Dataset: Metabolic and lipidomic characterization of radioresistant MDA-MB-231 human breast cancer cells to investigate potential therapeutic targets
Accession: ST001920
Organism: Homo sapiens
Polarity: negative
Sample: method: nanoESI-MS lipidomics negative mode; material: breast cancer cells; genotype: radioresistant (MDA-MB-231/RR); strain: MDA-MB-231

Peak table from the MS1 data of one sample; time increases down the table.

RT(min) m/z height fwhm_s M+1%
0.63 835.5 4.1e3 4 -
0.63 597.6 3.3e3 3 -
0.63 836.0 3.1e3 2 -
0.64 885.2 6.4e3 1 -
0.64 818.4 6.2e3 4 -
0.64 553.2 2.8e3 8 -
0.64 748.7 5.1e3 1 -
0.64 766.6 4.8e3 4 43
0.64 509.1 4.7e3 8 -
0.64 836.5 3.9e3 4 -
0.64 534.0 3.5e3 5 -
0.64 1064.5 3.2e3 17 -
0.64 1065.7 4.3e3 4 -
0.64 810.3 4.2e3 2 -
0.64 576.4 3.9e3 1 -
0.64 1070.0 3.7e3 2 65
0.64 628.1 2.9e3 11 -
0.64 1086.6 2.9e3 7 -
0.64 624.1 2.9e3 10 -
0.64 745.6 2.8e3 7 -
0.64 614.0 5.7e3 7 -
0.64 550.2 5.4e3 7 -
0.64 632.8 4.0e3 9 -
0.64 844.6 4.0e3 1 -
0.64 569.1 3.6e3 8 -
0.64 722.5 3.5e3 6 -
0.64 1030.9 2.8e3 3 -
0.65 807.3 6.9e3 1 -
0.65 863.7 5.1e3 6 -
0.65 588.8 3.8e3 6 -
0.65 640.3 3.1e3 4 -
0.65 533.1 3.1e3 12 -
0.65 539.1 6.1e3 7 -
0.65 594.9 5.0e3 4 -
0.65 808.8 4.9e3 6 -
0.65 595.6 4.4e3 2 -
0.65 597.3 4.2e3 15 -
0.65 805.7 4.0e3 2 -
0.65 1064.4 3.7e3 11 101
0.65 806.9 4.9e3 3 -
0.65 1062.5 3.3e3 14 -
0.65 1087.3 2.9e3 2 -
0.65 1014.3 2.8e3 7 -
0.65 791.6 2.8e3 3 -
0.65 590.0 5.6e3 5 -
0.65 609.6 4.9e3 6 -
0.65 591.0 3.7e3 3 -
0.65 816.5 3.1e3 6 -
0.65 508.5 3.0e3 3 -
0.65 718.6 5.9e3 9 -
0.65 577.6 3.8e3 1 -
0.65 744.5 2.7e3 3 -
0.66 608.5 6.2e3 2 -
0.66 749.5 4.1e3 7 -
0.66 790.7 3.7e3 1 -
0.66 632.6 4.0e3 15 -
0.66 1067.6 3.6e3 15 -
0.66 1031.2 3.1e3 7 -
0.66 761.5 5.9e3 3 -
0.66 721.6 4.4e3 7 -
0.66 766.7 4.0e3 2 -
0.66 628.2 3.1e3 3 -
0.66 819.4 4.7e3 8 -
0.66 567.4 4.2e3 6 -
0.66 606.1 3.9e3 6 -
0.66 581.0 3.7e3 11 -
0.66 1040.8 3.2e3 4 -
0.66 1061.6 3.0e3 12 -
0.66 549.1 3.0e3 17 -
0.66 887.6 6.3e3 4 -
0.66 748.7 5.0e3 1 -
0.66 807.1 4.8e3 1 -
0.66 718.8 3.8e3 1 -
0.66 1012.6 3.4e3 6 70
0.66 640.0 3.3e3 10 -
0.66 510.2 3.0e3 10 -
0.67 568.1 6.3e3 9 -
0.67 539.0 6.2e3 6 -
0.67 861.6 3.9e3 6 -
0.67 1038.6 2.7e3 1 89
0.67 790.4 5.8e3 6 -
0.67 576.2 5.0e3 6 -
0.67 580.3 4.5e3 3 -
0.67 1066.5 3.7e3 11 -
0.67 864.6 3.6e3 2 -
0.67 1085.9 2.8e3 5 -
0.67 758.7 3.3e3 5 -
0.67 583.6 5.0e3 2 -
0.67 560.0 4.4e3 8 -
0.67 812.4 3.9e3 3 -
0.67 774.3 3.9e3 3 -
0.67 626.1 3.9e3 7 -
0.68 759.3 4.7e3 9 -
0.68 556.8 4.6e3 9 -
0.68 598.2 4.2e3 1 -
0.68 766.5 4.1e3 2 -
0.68 762.3 4.0e3 4 -
0.68 773.5 3.7e3 8 -
0.68 1038.5 3.1e3 10 -
0.68 534.3 3.1e3 1 -
0.68 719.3 2.9e3 1 -
0.68 866.5 2.8e3 8 -
0.68 608.5 6.7e3 12 -
0.68 775.5 4.1e3 5 -
0.68 836.5 3.9e3 5 -
0.68 551.4 3.0e3 4 -
0.68 886.8 5.0e3 2 -
0.68 632.3 4.3e3 6 -
0.68 758.2 4.2e3 9 -
0.68 888.7 3.7e3 2 61
0.68 630.3 3.4e3 3 -
0.68 864.8 3.3e3 1 -
0.68 558.7 6.4e3 3 -
0.68 722.5 3.7e3 7 -
0.68 887.2 3.6e3 2 -
0.68 861.6 3.2e3 3 -
0.68 533.1 3.1e3 3 -
0.68 607.0 5.7e3 5 -
0.68 1040.4 4.4e3 7 -
0.68 819.7 4.2e3 3 -
0.68 642.2 3.7e3 7 -
0.68 634.9 3.2e3 9 49
0.69 784.5 4.9e3 14 -
0.69 863.5 3.9e3 3 85
0.69 1012.5 3.6e3 1 -
0.69 1060.1 3.3e3 8 -
0.69 748.6 6.6e3 6 -
0.69 808.4 5.4e3 4 -
0.69 588.0 4.8e3 13 -
0.69 534.2 4.4e3 5 -
0.69 750.6 4.2e3 6 53
0.69 762.4 4.2e3 7 57
0.69 790.7 3.7e3 1 -
0.69 888.8 3.6e3 2 -
0.69 838.5 3.1e3 5 -
0.69 1039.1 2.8e3 2 -
0.69 550.0 4.8e3 7 -
0.69 582.4 5.9e3 10 -
0.69 550.1 4.3e3 8 -
0.69 598.0 4.2e3 3 -
0.69 633.0 4.2e3 6 -
0.69 639.8 3.2e3 8 -
0.69 1042.5 3.1e3 12 -
0.69 1041.9 3.0e3 2 -
0.69 693.5 2.9e3 11 -
0.69 883.6 4.2e3 9 -
0.69 1014.5 3.1e3 11 -
0.69 1045.3 3.1e3 3 -
0.69 1039.3 3.0e3 9 -
0.70 748.5 5.8e3 4 -
0.70 556.7 4.9e3 1 -
0.70 810.3 3.8e3 4 -
0.70 599.5 3.7e3 7 62
0.70 844.4 3.5e3 11 -
0.70 807.0 5.5e3 16 -
0.70 719.5 4.0e3 7 -
0.70 783.7 3.9e3 9 -
0.70 766.8 2.9e3 1 -
0.70 804.4 2.9e3 12 -
0.70 887.6 6.6e3 3 -
0.70 805.6 4.4e3 10 -
0.70 597.4 4.0e3 4 -
0.70 591.2 3.4e3 12 -
0.70 642.5 3.0e3 2 -
0.70 1060.4 2.9e3 8 -
0.70 511.5 2.8e3 2 -
0.70 751.3 2.7e3 1 -
0.70 818.4 6.0e3 5 -
0.70 575.8 4.6e3 4 -
0.70 556.4 3.6e3 2 -
0.70 620.0 3.2e3 4 -
0.70 1012.5 2.9e3 7 62
0.70 553.1 2.8e3 8 -
0.71 609.9 6.8e3 5 -
0.71 580.2 5.2e3 7 -
0.71 614.2 4.6e3 5 -
0.71 834.5 3.6e3 8 -
0.71 861.6 3.4e3 2 -
0.71 846.4 3.2e3 8 -
0.71 549.4 2.9e3 4 -
0.71 767.5 2.8e3 3 -
0.71 595.1 5.8e3 7 -
0.71 593.2 4.7e3 5 -
0.71 550.7 3.4e3 5 -
0.71 1068.6 3.4e3 8 -
0.71 1038.6 2.9e3 12 -
0.71 791.5 2.8e3 5 -
0.71 1061.8 2.7e3 1 -
0.71 835.5 4.8e3 7 -
0.71 719.7 4.3e3 2 52
0.71 1088.6 3.0e3 3 76
0.71 656.2 3.0e3 5 -
0.71 844.6 3.0e3 3 -
0.71 598.9 2.8e3 3 -
0.71 612.2 6.1e3 10 -
0.71 580.1 4.9e3 5 -
0.71 607.8 4.5e3 1 -
0.71 551.4 3.7e3 6 -
0.71 1040.4 3.7e3 9 -
0.71 1013.4 3.3e3 1 -
